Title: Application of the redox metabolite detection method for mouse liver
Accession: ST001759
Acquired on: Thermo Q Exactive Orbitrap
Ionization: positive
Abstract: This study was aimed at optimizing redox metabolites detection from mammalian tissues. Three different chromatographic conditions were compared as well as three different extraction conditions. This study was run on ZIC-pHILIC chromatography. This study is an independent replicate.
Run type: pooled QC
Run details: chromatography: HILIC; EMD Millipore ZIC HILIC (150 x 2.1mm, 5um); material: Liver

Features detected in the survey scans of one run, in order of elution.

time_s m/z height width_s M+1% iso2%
236 337.143 3.5e4 99 - -
236 118.068 3.3e4 10 - -
236 103.500 2.8e4 13 - -
237 118.123 2.3e5 18 - -
237 379.237 2.3e5 232 - -
239 240.142 5.8e4 62 - -
239 448.349 4.0e4 35 - -
239 191.111 3.2e4 21 - -
239 600.468 2.9e4 12 - -
240 169.134 3.3e4 26 - -
242 212.102 2.0e5 26 - -
242 475.952 5.1e4 46 - -
243 220.182 3.4e4 37 - -
243 874.899 2.6e4 7 - -
245 189.123 2.3e5 34 13 -
245 436.931 2.2e5 38 18 -
245 90.548 6.0e4 37 - -
245 355.284 5.5e4 125 - -
245 398.977 5.1e4 18 - -
245 90.546 4.7e4 35 - -
245 535.265 4.1e4 73 - -
245 418.990 3.6e4 15 - -
245 369.351 3.4e4 67 - -
245 284.294 3.3e4 19 - -
245 198.113 2.9e4 24 - -
245 116.107 2.9e4 13 - -
245 173.154 2.8e4 15 - -
245 229.086 2.7e4 15 - -
245 185.117 2.7e4 19 - -
246 219.134 2.1e5 28 - -
246 260.160 1.6e5 31 - -
246 438.378 9.2e4 280 - -
246 269.100 7.4e4 15 - -
246 768.705 4.5e4 73 - -
246 556.441 4.5e4 161 - -
246 426.210 4.4e4 53 - -
246 404.236 4.3e4 121 - -
246 846.752 4.0e4 46 - -
246 290.196 4.0e4 25 - -
246 284.331 3.9e4 114 - -
246 401.114 3.7e4 27 - -
246 410.186 3.2e4 40 - -
246 84.509 3.1e4 22 - -
246 833.587 3.1e4 7 - -
246 115.075 2.9e4 31 - -
246 780.706 2.9e4 16 - -
246 252.123 2.7e4 15 - -
248 245.113 7.2e4 21 - -
248 210.043 5.9e4 19 - -
248 630.048 5.4e4 18 - -
248 118.086 3.6e4 34 - -
249 74.060 4.0e4 47 - -
249 268.089 2.6e4 9 - -
251 134.027 4.0e4 18 - -
251 199.108 3.2e4 19 - -
252 296.135 7.6e4 12 - -
252 160.133 4.6e4 16 - -
252 907.849 4.2e4 66 - -
252 348.105 3.5e4 18 - -
252 740.675 3.2e4 27 - -
252 143.154 3.0e4 16 - -
254 852.888 1.3e5 21 43 39
254 262.176 4.5e4 16 - -
254 174.112 2.7e4 9 - -
255 202.107 7.2e4 24 - -
255 190.050 4.8e4 154 - -
255 858.896 4.6e4 25 - -
255 139.112 3.5e4 24 - -
255 290.207 3.0e4 6 - -
255 314.146 3.0e4 15 - -
255 174.992 2.9e4 71 - -
255 926.812 2.6e4 12 - -
257 905.835 9.8e4 73 - -
257 822.753 9.7e4 67 - -
257 456.917 7.7e4 96 - -
257 275.015 4.3e4 19 - -
257 157.097 3.9e4 18 - -
257 804.551 3.4e4 15 - -
257 792.706 3.2e4 19 - -
258 862.784 4.4e4 85 74 -
258 141.091 3.6e4 137 - -
258 188.129 3.5e4 46 - -
258 75.093 3.1e4 19 - -
258 242.284 3.0e4 15 - -
260 929.834 4.0e4 39 - -
260 159.149 3.0e4 37 - -
260 890.814 2.5e4 15 - -
261 932.860 7.9e4 57 51 -
261 173.165 7.2e4 197 - -
261 712.643 4.7e4 111 - -
261 274.165 4.4e4 19 - -
261 155.154 4.2e4 126 - -
261 291.253 4.1e4 120 - -
261 358.201 4.1e4 102 - -
261 258.109 4.0e4 9 - -
261 782.721 3.9e4 38 - -
261 657.584 3.6e4 27 - -
261 685.616 3.4e4 27 - -
261 839.786 3.3e4 28 - -
261 247.227 2.8e4 15 - -
261 112.051 2.7e4 13 - -
263 824.768 7.1e4 51 - -
263 879.819 6.2e4 78 - -
263 215.102 5.8e4 46 - -
263 795.725 3.2e4 70 - -
263 853.801 3.1e4 27 - -
264 242.100 7.2e4 15 - -
264 441.946 5.2e4 42 - -
264 837.771 4.5e4 51 - -
264 809.741 3.4e4 64 - -
264 130.050 3.1e4 94 - -
264 865.802 3.0e4 46 - -
264 123.117 2.9e4 19 - -
266 157.170 2.0e5 55 - -
266 186.149 3.3e4 108 - -
266 821.741 3.3e4 57 - -
266 211.169 3.3e4 90 - -
266 217.107 3.0e4 22 - -
267 449.293 4.4e4 93 - -
267 426.210 3.0e4 12 - -
267 149.014 3.0e4 24 - -
267 448.350 2.6e4 12 - -
269 289.055 1.4e5 21 - -
269 143.082 1.4e5 19 - -
269 203.103 1.0e5 25 - -
269 215.139 6.2e4 55 - -
269 766.690 4.0e4 39 - -
269 416.214 3.9e4 28 - -
269 825.772 3.7e4 70 - -
269 119.035 3.1e4 12 - -
270 488.300 4.8e4 148 - -
270 199.071 4.0e4 21 - -
270 297.180 3.7e4 27 - -
270 226.159 3.5e4 49 - -
270 446.121 2.6e4 14 - -
272 930.848 1.6e5 70 65 -
272 334.113 1.2e5 18 - -
272 137.059 6.4e4 18 - -
272 151.112 3.6e4 88 - -
272 462.925 2.8e4 15 - -
273 306.300 3.9e4 115 - -
273 139.112 3.1e4 45 - -
273 118.068 3.0e4 36 - -
273 183.102 3.0e4 11 - -
273 797.740 2.9e4 50 - -
273 245.149 2.8e4 12 - -
275 171.076 1.7e5 26 - -
275 850.784 1.4e5 66 - -
275 431.384 8.4e4 108 - -
275 804.943 5.6e4 17 - -
275 346.222 4.4e4 27 - -
275 601.522 4.2e4 73 - -
275 138.055 3.7e4 38 - -
275 520.339 3.1e4 10 - -
275 155.118 2.7e4 9 - -
275 152.057 2.6e4 16 - -
275 273.254 2.5e4 15 - -
276 217.082 1.2e5 21 - -
276 408.971 1.1e5 23 - -
276 344.206 6.7e4 30 - -
276 173.092 4.9e4 26 - -
276 213.090 4.0e4 17 - -
276 168.123 3.9e4 89 - -
276 814.686 3.1e4 23 - -
276 144.927 2.7e4 14 - -
276 333.300 2.6e4 11 - -
278 510.311 4.1e4 137 - -
278 522.281 2.7e4 15 - -
278 170.165 2.5e4 11 - -
279 928.831 5.0e4 82 - -
281 177.055 3.5e4 36 - -
282 838.782 4.2e4 63 - -
282 175.108 3.9e4 9 - -
282 362.211 3.8e4 80 - -
282 210.134 3.4e4 11 - -
282 278.269 3.3e4 36 - -
282 72.081 3.3e4 20 - -
282 738.660 3.2e4 25 - -
282 99.055 3.1e4 45 - -
282 169.122 3.0e4 15 - -
282 332.999 3.0e4 20 - -
282 322.258 3.0e4 24 - -
284 166.073 1.4e5 18 - -
284 546.464 6.3e4 66 - -
284 364.136 4.8e4 104 - -
284 85.028 3.8e4 23 - -
284 880.826 3.7e4 45 - -
284 654.566 3.6e4 85 - -
284 205.137 3.3e4 85 - -
284 197.154 2.9e4 14 - -
284 75.093 2.6e4 14 - -
284 159.149 2.4e4 12 - -
285 427.139 1.4e5 27 - -
285 438.092 1.3e5 26 - -
285 308.117 7.1e4 21 - -
285 166.093 4.5e4 8 - -
285 233.175 3.6e4 11 - -
285 164.067 3.0e4 11 - -
285 129.066 2.9e4 14 - -
287 301.049 7.6e4 35 - -
287 148.025 6.3e4 118 - -
287 440.089 5.2e4 14 - -
287 285.200 4.2e4 78 - -
287 653.040 3.1e4 11 - -
287 159.065 2.9e4 23 - -
287 138.091 2.5e4 18 - -
288 166.079 8.4e4 12 - -
288 408.272 7.7e4 104 - -
288 665.466 3.2e4 23 - -
290 864.799 5.9e4 70 - -
290 229.235 4.3e4 54 - -
290 630.049 4.2e4 17 - -
290 182.190 3.6e4 133 - -
290 415.133 3.4e4 11 - -
291 103.054 1.7e5 20 - -
291 142.069 9.1e4 23 - -
291 166.093 5.9e4 15 - -
291 166.097 5.2e4 11 - -
291 146.118 4.6e4 30 - -
291 128.071 4.2e4 45 - -
291 318.191 3.8e4 14 - -
291 95.060 3.7e4 18 - -
291 378.357 3.7e4 45 - -
293 118.065 1.1e5 23 - -
293 242.222 6.4e4 53 - -
293 686.014 4.0e4 23 - -
294 190.086 6.7e4 18 - -
294 139.018 4.8e4 98 - -
294 305.014 3.2e4 15 - -
296 339.264 1.0e5 117 - -
296 241.154 1.0e5 35 - -
296 322.295 8.9e4 191 - -
296 210.050 7.0e4 23 - -
296 371.032 6.8e4 21 - -
296 187.108 4.7e4 35 - -
296 91.054 4.0e4 30 - -
296 766.689 3.6e4 17 - -
296 186.185 3.2e4 63 - -
296 449.010 3.0e4 11 - -
296 372.318 2.3e4 12 - -
297 413.123 2.4e5 23 - -
297 201.087 1.8e5 36 - -
297 113.035 1.7e5 17 - -
297 685.012 1.6e5 18 - -
297 448.290 1.3e5 167 - -
297 149.060 1.3e5 23 - -
297 255.145 1.0e5 32 - -
297 166.080 8.7e4 12 - -
297 131.049 8.5e4 20 - -
297 175.111 6.6e4 20 - -
297 298.114 6.6e4 29 - -
297 380.241 5.9e4 188 - -
297 429.069 5.5e4 24 - -
297 580.322 5.3e4 65 - -
297 117.102 5.2e4 104 - -
297 195.049 5.0e4 14 - -
297 354.285 4.8e4 62 - -
297 489.360 4.2e4 140 - -
297 706.994 3.9e4 9 - -
297 107.049 3.4e4 11 - -
297 334.338 3.4e4 118 - -
297 232.169 3.2e4 23 - -
297 237.105 3.1e4 21 - -
297 535.265 2.9e4 42 - -
297 225.196 2.9e4 17 - -
297 138.103 2.8e4 9 - -
297 234.149 2.6e4 41 - -
297 574.495 2.4e4 15 - -
299 173.067 2.1e5 15 - -
299 229.154 1.4e5 18 - -
299 392.287 1.3e5 197 - -
299 289.040 1.2e5 20 - -
299 120.066 9.5e4 56 - -
299 74.098 7.6e4 36 - -
299 336.310 6.8e4 191 - -
299 167.084 5.3e4 20 - -
299 250.051 5.1e4 30 - -
299 267.058 4.7e4 12 - -
299 173.119 4.4e4 115 - -
299 245.077 4.4e4 20 - -
299 178.035 4.0e4 140 - -
299 657.585 3.0e4 30 - -
299 740.675 3.0e4 9 - -
299 338.341 2.9e4 57 - -
299 218.125 2.9e4 20 - -
299 215.103 2.8e4 20 - -
299 685.616 2.7e4 17 - -
300 275.258 4.0e4 101 - -
300 246.145 3.4e4 53 - -
300 172.141 3.3e4 29 - -
300 797.740 2.7e4 20 - -
300 191.111 2.7e4 9 - -
302 302.124 6.3e4 15 - -
302 253.117 5.4e4 23 - -
302 124.039 5.2e4 151 - -
302 159.157 3.6e4 129 - -
302 127.112 2.8e4 14 - -
302 311.022 2.6e4 18 - -
305 130.086 1.2e5 48 - -
305 255.091 8.8e4 24 - -
305 357.282 4.6e4 79 - -
305 201.052 4.0e4 23 - -
305 330.059 3.7e4 24 - -
305 159.149 3.2e4 14 - -
305 289.175 2.9e4 12 - -
305 369.351 2.7e4 15 - -
305 279.180 2.6e4 24 - -
306 149.064 4.7e4 38 - -
306 477.398 4.1e4 82 - -
306 354.124 3.9e4 68 - -
306 471.105 3.8e4 72 - -
308 139.098 6.4e4 20 - -
308 138.055 3.1e4 14 - -
308 200.201 2.7e4 35 - -
308 149.013 2.5e4 9 - -
308 226.097 2.4e4 11 - -
309 189.073 3.3e4 9 - -
309 173.154 2.8e4 44 - -
309 242.284 2.7e4 20 - -
311 130.123 8.0e4 17 - -
311 137.053 6.4e4 12 - -
311 429.132 4.7e4 29 - -
311 231.097 4.2e4 26 - -
311 183.101 4.1e4 47 - -
311 360.201 3.9e4 15 - -
311 866.193 3.7e4 39 - -
311 752.513 3.6e4 39 - -
311 142.086 2.7e4 11 - -
312 407.269 2.4e5 192 - -
312 137.040 1.4e5 11 - -
312 137.037 4.7e4 17 - -
312 237.169 4.2e4 100 - -
312 155.118 3.7e4 33 - -
312 333.300 3.4e4 59 - -
312 280.104 3.0e4 14 - -
312 319.284 2.5e4 14 - -
314 137.088 3.9e4 15 - -
314 129.104 3.1e4 12 - -
314 858.895 3.0e4 14 - -
314 177.091 3.0e4 48 - -
314 442.939 3.0e4 24 - -
314 210.135 2.8e4 11 - -
314 157.134 2.8e4 26 - -
314 439.382 2.8e4 26 - -
314 197.154 2.7e4 12 - -
314 102.055 2.6e4 21 - -
314 193.159 2.3e4 32 - -
315 137.041 1.5e5 18 - -
315 181.010 5.1e4 15 - -
315 119.035 4.9e4 23 - -
315 362.211 3.0e4 24 - -
315 220.199 2.5e4 18 - -
315 336.105 2.5e4 26 - -
317 137.051 1.2e5 17 - -
317 137.042 1.2e5 12 - -
318 137.050 1.1e5 14 - -
318 143.154 7.3e4 51 - -
318 200.054 5.7e4 20 - -
318 303.071 5.3e4 27 - -
318 520.436 4.6e4 91 - -
318 240.109 3.9e4 20 - -
318 137.055 3.2e4 11 - -
318 478.899 3.0e4 8 - -
318 123.117 2.9e4 17 - -
318 138.091 2.9e4 45 - -
318 834.599 2.8e4 24 - -
318 838.781 2.8e4 20 - -
318 158.190 2.4e4 20 - -
320 175.002 2.4e5 21 - -
320 295.066 1.6e5 18 - -
320 112.051 6.0e4 18 - -
320 462.925 4.4e4 36 - -
320 780.550 2.9e4 12 - -
320 125.096 2.8e4 23 - -
320 616.477 2.7e4 17 - -
320 127.075 2.5e4 24 - -
320 168.138 2.4e4 11 - -
320 220.133 2.4e4 12 - -
321 252.123 2.9e4 47 - -
321 109.101 2.9e4 47 - -
321 279.180 2.6e4 17 - -
323 463.147 3.9e4 76 - -
323 121.028 3.2e4 20 - -
323 332.999 2.8e4 39 - -
323 813.683 2.8e4 24 - -
323 305.171 2.7e4 35 - -
323 139.075 2.7e4 24 - -
323 228.207 2.4e4 12 - -
324 268.140 9.2e4 14 - -
324 244.111 7.0e4 23 - -
324 178.086 4.9e4 26 - -
324 144.095 4.4e4 14 - -
324 142.086 3.1e4 8 - -
324 370.431 2.7e4 24 - -
324 294.263 2.7e4 11 - -
324 226.097 2.6e4 11 - -
326 377.326 2.7e4 9 - -
327 173.092 1.2e5 39 - -
327 256.097 6.3e4 18 - -
327 114.066 2.5e4 14 - -
